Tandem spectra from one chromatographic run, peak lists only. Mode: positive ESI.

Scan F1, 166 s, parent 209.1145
strong (>30%): 209.1142
medium (5-30%): 109.9815 141.0210 151.0723 152.0715 153.0623 159.0695 166.0941 175.1173 191.1054

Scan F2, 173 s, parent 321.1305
strong (>30%): 321.1317
medium (5-30%): 123.0147 163.1446 191.1097 229.1566 245.1128 261.1102 280.0928 305.1693 319.1969

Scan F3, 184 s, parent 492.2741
strong (>30%): 492.2740
medium (5-30%): 428.2772 490.2410
weak (<5%): 202.1201 230.1608 310.1437 391.1754 489.2234 489.2951 490.3045

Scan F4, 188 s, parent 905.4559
strong (>30%): 484.1911 486.1922
medium (5-30%): 353.0999 371.1093 373.1094 434.1572 452.1701 454.1595 485.1956 487.1968

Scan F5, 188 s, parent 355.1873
strong (>30%): 355.1873
medium (5-30%): 105.0707 181.1284 353.2303
weak (<5%): 109.9458 161.1042 169.0984 227.1599 242.0982 314.1348

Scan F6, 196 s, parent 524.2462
strong (>30%): 460.2525 524.2487
medium (5-30%): 148.1214 200.1010 275.0734 398.1952 414.2615 415.2138 461.2509 506.3224

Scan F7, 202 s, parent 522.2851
strong (>30%): 291.1465 412.2440 414.2650 522.2856
medium (5-30%): 217.1139 292.1486 337.1537 370.1798 374.2557 520.2504

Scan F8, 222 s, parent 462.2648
strong (>30%): 179.0013 206.9937 242.9741 404.0578 462.2660
medium (5-30%): 134.0983 144.0323 223.1360 405.0637 460.1939

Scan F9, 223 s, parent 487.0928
strong (>30%): 451.1169 453.1141 487.0927
medium (5-30%): 168.0519 179.0050 206.9965 393.1577 452.1162 454.1185 485.2346

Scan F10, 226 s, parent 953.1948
strong (>30%): 451.1168 453.1122 487.0913 488.0945 489.0905
medium (5-30%): 452.1203 454.1106 489.2467 490.0925 491.0845

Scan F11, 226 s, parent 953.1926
strong (>30%): 451.1158 453.1146 487.0927 489.0896 491.0886
medium (5-30%): 452.1185 454.1157 455.1142 488.0924 490.0898

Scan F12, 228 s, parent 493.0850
strong (>30%): 453.1118 491.0868 491.2508
medium (5-30%): 210.1515 452.1188 454.1125 455.1127 457.1274 490.0956 493.0857

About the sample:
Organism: Cyanobacteria
Acquired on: maXis
Preparation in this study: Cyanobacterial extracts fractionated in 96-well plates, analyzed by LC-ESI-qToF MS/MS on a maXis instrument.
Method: LC-ESI-qToF MS/MS, maXis
Dataset: Cyanobacteria
MassIVE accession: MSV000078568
